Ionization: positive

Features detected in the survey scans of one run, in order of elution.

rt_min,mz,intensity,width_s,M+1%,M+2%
13.52,491.270,1.8e1,5,-,-
13.52,154.973,1.5e1,3,-,-
13.52,101.507,1.0e1,7,-,-
13.53,141.985,3.3e1,8,-,-
13.53,125.968,1.4e1,7,-,-
13.53,149.024,7.1e0,4,-,-
13.54,100.011,1.8e1,5,-,-
13.55,101.071,1.9e1,12,-,-
13.55,538.177,8.1e0,2,-,-
13.55,130.011,7.1e0,6,-,-
13.56,186.977,3.9e1,4,-,-
13.56,128.956,1.0e1,4,-,-
13.56,101.009,9.7e0,7,-,-
13.56,536.194,1.5e1,5,-,-
13.57,337.279,3.4e1,10,-,-
13.57,113.962,2.1e1,6,-,-
13.57,112.086,6.1e0,4,-,-
13.58,505.248,4.8e1,8,-,-
13.58,142.991,2.0e1,6,-,-
13.58,466.392,1.0e1,4,-,-
13.58,790.592,8.1e0,6,-,-
13.59,245.879,1.5e1,4,-,-
13.59,271.091,1.1e1,9,-,-
13.59,357.266,8.1e0,3,-,-
13.59,130.971,6.1e0,8,-,-
13.60,270.097,3.4e1,7,-,-
13.60,269.094,7.1e0,5,-,-
13.61,302.977,3.9e1,6,-,-
13.61,541.184,4.0e1,7,-,-
13.61,113.015,3.1e1,11,-,-
13.61,291.113,9.1e0,5,-,-
13.61,467.272,7.5e0,9,-,-
13.61,417.245,7.1e0,7,-,-
13.62,284.917,1.8e1,7,-,-
13.62,424.356,6.1e0,4,-,-
13.63,117.957,9.4e0,4,-,-
13.64,100.956,9.7e0,5,-,-
13.65,183.970,8.1e0,3,-,-
13.66,113.968,1.8e1,4,-,-
13.66,790.573,8.1e0,5,-,-
13.67,115.965,3.2e1,17,-,-
13.67,313.909,1.5e1,3,-,-
13.67,300.982,1.0e1,3,-,-
13.68,140.997,3.5e1,4,-,-
13.68,223.988,2.4e1,4,-,-
13.68,487.350,1.2e1,5,-,-
13.69,101.006,1.2e1,4,-,-
13.70,182.963,3.6e1,4,-,-
13.71,186.980,3.3e1,9,-,-
13.71,140.954,1.3e1,3,-,-
13.72,137.961,1.1e1,7,-,-
13.73,241.880,2.3e1,3,-,-
13.73,158.004,1.1e1,7,-,-
13.73,124.960,8.1e0,4,-,-
13.74,102.133,6.1e0,5,-,-
13.75,143.963,4.7e1,14,-,-
13.76,113.963,2.9e1,3,-,-
13.76,341.356,2.1e1,6,-,-
13.76,101.012,1.3e1,5,-,-
13.76,101.509,1.3e1,6,-,-
13.76,125.968,1.1e1,4,-,-
13.76,840.587,7.1e0,4,-,-
13.77,256.919,1.1e1,2,-,-
13.79,158.962,2.9e1,23,-,-
13.79,790.582,2.0e1,6,-,-
13.79,144.979,1.9e1,4,-,-
13.79,818.612,9.1e0,3,-,-
13.79,377.335,8.1e0,3,-,-
13.79,295.903,6.1e0,7,-,-
13.79,102.507,5.1e0,4,-,-
13.81,141.984,4.0e1,10,-,-
13.81,140.948,7.1e0,6,-,-
13.82,113.968,2.2e1,5,-,-
13.83,525.369,8.5e0,5,-,-
13.83,260.887,8.1e0,4,-,-
13.83,124.958,1.0e1,6,-,-
13.84,243.882,3.8e1,7,-,-
13.84,125.974,1.3e1,5,-,-
13.84,468.396,1.0e1,5,-,-
13.84,101.968,7.1e0,4,-,-
13.85,142.991,2.1e1,3,-,-
13.85,183.970,6.4e0,4,-,-
13.86,115.968,3.3e1,6,-,-
13.86,341.358,2.0e1,4,-,-
13.87,144.987,1.4e1,4,-,-
13.88,182.962,4.0e1,6,-,-
13.88,408.368,2.0e1,3,-,-
13.88,482.393,1.4e1,4,-,-
13.88,839.568,7.9e0,6,-,-
13.89,141.957,2.6e1,7,-,-
13.89,102.127,6.1e0,3,-,-
13.89,245.881,2.0e1,18,-,-
13.89,350.313,8.1e0,4,-,-
13.89,619.415,7.1e0,7,-,-
13.91,113.015,3.4e1,20,-,-
13.91,658.512,1.4e1,5,-,-
13.91,128.954,6.3e0,5,-,-
13.92,256.922,1.3e1,6,-,-
13.92,109.517,7.1e0,5,-,-
13.93,242.888,1.3e1,5,-,-
13.93,137.962,1.1e1,5,-,-
13.94,100.011,2.7e1,9,-,-
13.94,408.361,1.1e1,8,-,-
13.94,286.908,1.5e1,5,-,-
13.95,186.982,2.9e1,3,-,-
13.95,284.910,1.9e1,8,-,-
13.95,355.272,9.1e0,4,-,-
13.96,156.991,1.2e1,5,-,-
13.97,243.888,4.2e1,10,-,-
13.97,101.008,9.1e0,3,-,-
13.98,115.965,2.8e1,16,-,-
13.98,287.906,5.1e0,4,-,-
13.98,124.960,5.1e0,3,-,-
13.99,113.968,2.1e1,16,-,-
13.99,125.973,1.0e1,5,-,-
14.00,571.446,6.1e0,7,-,-
14.00,484.385,5.5e0,6,-,-
14.00,101.071,2.0e1,14,-,-
14.00,156.995,1.3e1,4,-,-
14.01,243.885,4.9e1,13,-,-
14.01,167.989,6.1e0,3,-,-
14.02,202.993,6.7e0,5,-,-
14.03,137.963,1.3e1,3,-,-
14.03,839.545,8.1e0,4,-,-
14.04,102.130,7.1e0,4,-,-
14.04,562.543,7.1e0,3,-,-
14.05,550.507,9.1e0,6,-,-
14.05,552.550,8.1e0,7,-,-
14.05,182.969,4.1e1,5,-,-
14.05,531.363,1.0e1,3,-,-
14.05,364.332,6.1e0,3,-,-
14.06,795.526,1.0e1,3,-,-
14.06,540.448,9.1e0,4,-,-
14.06,528.423,8.1e0,4,-,-
14.06,112.968,6.1e0,6,-,-
14.07,165.993,2.2e1,5,-,-
14.07,114.016,1.0e1,4,-,-
14.07,352.320,6.1e0,3,-,-
14.08,380.343,6.1e0,3,-,-
14.09,154.964,1.7e1,5,-,-
14.10,263.240,1.1e1,5,-,-
14.10,452.418,1.0e1,5,-,-
14.10,341.357,9.1e0,2,-,-
14.11,113.016,4.3e1,40,-,-
14.11,182.964,3.9e1,14,-,-
14.11,590.572,5.7e0,5,-,-
14.11,141.958,3.2e1,4,-,-
14.11,399.307,8.3e0,5,-,-
14.11,102.094,7.1e0,8,-,-
14.12,223.991,2.9e1,7,-,-
14.12,142.995,2.2e1,6,-,-
14.12,101.069,2.1e1,4,-,-
14.12,158.966,2.0e1,6,-,-
14.12,144.976,1.1e1,3,-,-
14.12,377.314,8.9e0,5,-,-
14.12,146.983,6.1e0,7,-,-
14.13,243.889,4.8e1,7,-,-
14.13,165.989,2.4e1,6,-,-
14.13,526.434,1.0e1,5,-,-
14.14,110.018,3.0e1,46,-,-
14.14,100.958,1.0e1,7,-,-
14.15,186.982,4.1e1,9,-,-
14.15,141.984,3.9e1,6,-,-
14.15,114.018,1.2e1,7,-,-
14.15,128.951,7.1e0,3,-,-
14.16,284.917,3.1e1,8,-,-
14.16,340.352,1.6e1,6,-,-
14.16,102.130,8.1e0,5,-,-
14.16,178.979,7.2e0,3,-,-
14.16,492.454,6.1e0,3,-,-
14.20,245.882,2.4e1,5,-,-
14.20,185.983,8.1e0,4,-,-
14.20,153.962,6.0e0,5,-,-
14.21,117.962,1.9e1,8,-,-
14.21,286.909,1.4e1,5,-,-
14.21,182.189,1.0e1,5,-,-
14.21,417.228,6.1e0,3,-,-
14.21,114.014,1.4e1,3,-,-
14.21,154.964,1.2e1,5,-,-
14.22,422.374,1.1e1,5,-,-
14.23,128.958,9.2e0,8,-,-
14.23,480.444,8.1e0,4,-,-
14.24,115.967,2.8e1,13,-,-
14.25,243.885,4.5e1,3,-,-
14.26,137.962,1.1e1,3,-,-
14.26,391.299,7.2e0,5,-,-
14.27,142.992,1.8e1,4,-,-
14.27,117.960,1.3e1,3,-,-
14.27,101.964,6.1e0,5,-,-
14.27,389.806,5.1e0,6,-,-
14.28,125.971,1.1e1,4,-,-
14.30,313.897,8.1e0,5,-,-
14.31,140.993,4.2e1,4,-,-
14.31,186.985,3.5e1,5,-,-
14.31,147.952,7.2e0,3,-,-
14.31,576.399,7.1e0,3,-,-
14.32,158.965,1.9e1,6,-,-
14.32,506.462,1.1e1,5,-,-
14.32,100.958,1.0e1,4,-,-
14.32,536.511,9.1e0,6,-,-
14.32,649.423,1.0e1,3,-,-
14.33,672.420,2.4e1,4,-,-
14.33,618.411,2.4e1,4,-,-
14.34,601.418,1.3e1,3,-,-
14.34,596.603,9.3e0,5,-,-
14.35,113.965,2.2e1,21,-,-
14.35,311.260,1.1e1,5,-,-
14.35,751.494,7.1e0,4,-,-
14.35,560.515,6.1e0,5,-,-
14.36,156.995,1.3e1,6,-,-
14.36,594.601,8.1e0,5,-,-
14.36,185.999,7.1e0,4,-,-
14.37,182.967,3.4e1,5,-,-
14.37,286.910,1.4e1,6,-,-
14.37,482.389,1.2e1,7,-,-
14.37,138.970,1.0e1,3,-,-
14.37,622.616,8.1e0,4,-,-
14.37,520.484,8.1e0,7,-,-
14.37,149.018,7.1e0,5,-,-
14.38,114.018,1.0e1,4,-,-
14.38,115.969,3.0e1,3,-,-
14.38,715.192,1.0e1,3,-,-
14.38,125.971,9.8e0,4,-,-
14.38,746.561,7.1e0,5,-,-
14.38,663.442,6.6e0,5,-,-
14.39,141.990,3.5e1,3,-,-
14.39,452.406,1.6e1,3,-,-
14.39,564.554,9.1e0,4,-,-
14.39,101.502,8.6e0,3,-,-
14.39,448.264,7.1e0,3,-,-
14.40,562.524,7.1e0,4,-,-
14.41,186.982,4.5e1,11,-,-
14.41,284.904,3.3e1,3,-,-
14.41,145.955,2.7e1,6,-,-
14.41,707.494,6.1e0,3,-,-
14.42,137.961,1.4e1,2,-,-
14.42,102.130,6.1e0,4,-,-
14.43,145.960,3.1e1,6,-,-
14.43,447.243,2.8e1,5,-,-
14.43,408.363,1.2e1,5,-,-
14.43,165.992,2.4e1,4,-,-
14.43,354.937,9.1e0,6,-,-
14.44,112.517,4.2e1,81,-,-
14.44,422.380,1.9e1,4,-,-
14.44,114.013,1.3e1,8,-,-
14.44,592.555,8.1e0,3,-,-
14.44,490.443,7.1e0,5,-,-
14.45,380.319,6.1e0,5,-,-
14.46,243.883,4.3e1,5,-,-
14.46,582.576,7.1e0,4,-,-
14.47,100.956,1.4e1,7,-,-
14.47,498.499,8.1e0,4,-,-
14.47,109.518,7.1e0,3,-,-
14.47,541.553,5.1e0,5,-,-
14.48,539.189,1.8e1,5,-,-
14.48,548.516,7.1e0,3,-,-
14.49,608.622,9.1e0,7,-,-
14.49,457.340,8.1e0,6,-,-
14.50,685.113,9.1e0,4,-,-
14.50,546.485,5.1e0,4,-,-
14.51,165.989,1.6e1,4,-,-
14.52,541.172,1.6e1,6,-,-
14.52,138.977,1.5e1,11,-,-
14.52,137.967,1.3e1,5,-,-
14.52,592.579,1.1e1,3,-,-
14.52,584.415,5.1e0,3,-,-
14.53,604.578,1.6e1,5,-,-
14.53,702.535,1.1e1,9,-,-
14.53,526.419,1.0e1,5,-,-
14.53,401.289,9.1e0,4,-,-
14.53,302.905,6.1e0,4,-,-
14.54,470.475,6.1e0,5,-,-
14.54,355.274,6.1e0,6,-,-
14.54,521.473,5.5e0,6,-,-
14.54,245.882,2.6e1,11,-,-
14.55,110.018,2.7e1,9,-,-
14.55,369.189,1.3e1,5,-,-
14.55,540.545,1.1e1,8,-,-
14.55,101.965,5.1e0,5,-,-
14.56,534.487,1.2e1,6,-,-
14.56,508.478,8.1e0,3,-,-
14.56,578.173,8.1e0,5,-,-
14.56,536.189,8.1e0,5,-,-
14.56,478.433,7.2e0,4,-,-
14.57,616.569,9.1e0,4,-,-
14.57,293.892,6.1e0,7,-,-
14.59,140.997,4.9e1,29,-,-
14.59,146.981,7.3e0,5,-,-
14.59,531.429,6.1e0,3,-,-
14.59,640.675,5.8e0,6,-,-
14.60,141.957,2.8e1,5,-,-
14.60,142.993,2.7e1,3,-,-
14.60,100.009,1.8e1,8,-,-
14.60,110.518,6.1e0,7,-,-
14.60,494.471,1.4e1,4,-,-
14.60,532.477,1.2e1,4,-,-
14.60,568.553,8.1e0,5,-,-
14.60,291.610,7.1e0,4,-,-
14.60,635.615,6.1e0,4,-,-
14.61,311.256,4.6e1,5,-,-
14.62,448.253,4.4e1,5,-,-
14.62,158.964,1.7e1,5,-,-
14.63,537.178,2.0e1,4,-,-
14.63,144.979,1.9e1,4,-,-
14.63,634.637,1.1e1,8,-,-
14.64,620.615,1.5e1,5,-,-
14.64,433.225,7.1e0,6,-,-
14.64,274.882,5.1e0,3,-,-
14.65,270.096,4.3e1,8,21,-
14.65,555.560,8.1e0,4,-,-
14.66,542.193,1.1e1,4,-,-
14.67,539.192,4.9e1,4,-,-
14.68,256.264,4.6e1,2,-,-
14.68,550.534,1.5e1,4,-,-
14.69,638.313,3.1e1,5,-,-
14.69,470.459,7.5e0,6,-,-
14.70,117.957,1.2e1,8,-,-
14.70,546.494,1.0e1,4,-,-
14.70,433.217,9.0e0,6,-,-
14.71,270.096,3.7e1,4,-,-
14.71,641.113,1.3e1,5,-,-
14.71,604.578,1.2e1,6,-,-
14.71,490.441,5.9e0,3,-,-
14.72,578.572,1.8e1,4,-,-
14.72,570.465,1.1e1,6,-,-
14.72,495.470,1.1e1,5,-,-
14.73,244.887,1.1e1,4,-,-
14.73,578.181,1.0e1,6,-,-
14.73,638.677,8.1e0,5,-,-
14.74,241.888,3.2e1,9,-,-
14.74,541.189,2.5e1,4,-,-
14.74,566.556,1.6e1,4,-,-
14.74,483.273,1.4e1,5,-,-
14.74,482.473,1.2e1,3,-,-
14.74,454.441,9.5e0,5,-,-
14.75,142.991,2.2e1,10,-,-
14.75,552.546,1.3e1,4,-,-
14.75,117.961,1.3e1,7,-,-
14.75,302.973,1.2e1,4,-,-
14.75,470.465,9.7e0,4,-,-
14.75,114.016,9.1e0,9,-,-
14.76,140.993,4.9e1,4,-,-
14.76,172.987,8.1e0,5,-,-
14.76,539.198,3.9e1,4,-,-
14.76,245.881,3.2e1,8,-,-
14.76,453.793,1.2e1,4,-,-
14.76,661.633,1.1e1,4,-,-
14.76,147.949,1.0e1,7,-,-
14.76,240.887,8.4e0,6,-,-
14.76,167.990,7.1e0,5,-,-
14.76,457.331,6.9e0,5,-,-
14.77,223.990,3.2e1,13,-,-
14.77,508.476,2.0e1,9,-,-
14.77,536.504,1.9e1,3,-,-
14.78,115.966,2.9e1,9,-,-
14.78,453.780,2.3e1,8,-,-
14.78,496.468,2.1e1,6,-,-
14.78,548.518,1.5e1,3,-,-
14.78,466.438,1.4e1,5,-,-
14.78,507.469,7.1e0,6,-,-
14.79,507.285,1.7e1,4,-,-
14.80,553.535,8.1e0,7,-,-
14.81,156.992,1.6e1,9,-,-
14.81,927.217,9.1e0,3,-,-
14.82,541.188,3.2e1,3,-,-
14.82,244.885,1.7e1,3,-,-
14.82,588.534,1.4e1,6,-,-
14.82,485.287,1.1e1,4,-,-
14.82,566.565,1.9e1,6,-,-
14.82,494.464,1.7e1,15,-,-
14.82,546.489,1.5e1,3,-,-
14.82,125.979,9.1e0,5,-,-
14.83,101.965,1.3e1,11,-,-
14.83,495.455,7.1e0,4,-,-
14.84,313.909,1.8e1,5,-,-
14.84,568.574,1.7e1,5,-,-
14.84,518.470,1.3e1,6,-,-
14.85,165.990,2.4e1,7,-,-
14.85,521.479,1.4e1,6,-,-
14.86,113.964,2.1e1,6,-,-
14.86,270.090,1.7e1,5,-,-
14.86,534.482,1.4e1,3,-,-
14.86,548.518,1.2e1,4,-,-
14.86,567.571,1.1e1,4,-,-
14.86,438.386,8.2e0,5,-,-
14.86,533.499,8.1e0,4,-,-
14.87,608.587,1.7e1,3,-,-
14.87,688.646,7.1e0,5,-,-
14.87,558.494,1.1e1,3,-,-
14.88,541.204,3.5e1,4,-,-
14.89,536.500,2.0e1,3,-,-
14.89,485.291,2.0e1,5,-,-
14.90,535.505,1.3e1,7,-,-
14.90,158.971,1.2e1,4,-,-
14.90,187.985,1.2e1,13,-,-
14.90,178.989,8.1e0,4,-,-
14.91,245.880,4.0e1,4,-,-
14.91,507.270,3.6e1,6,-,-
14.91,624.627,1.2e1,5,-,-
14.91,563.524,1.1e1,4,-,-
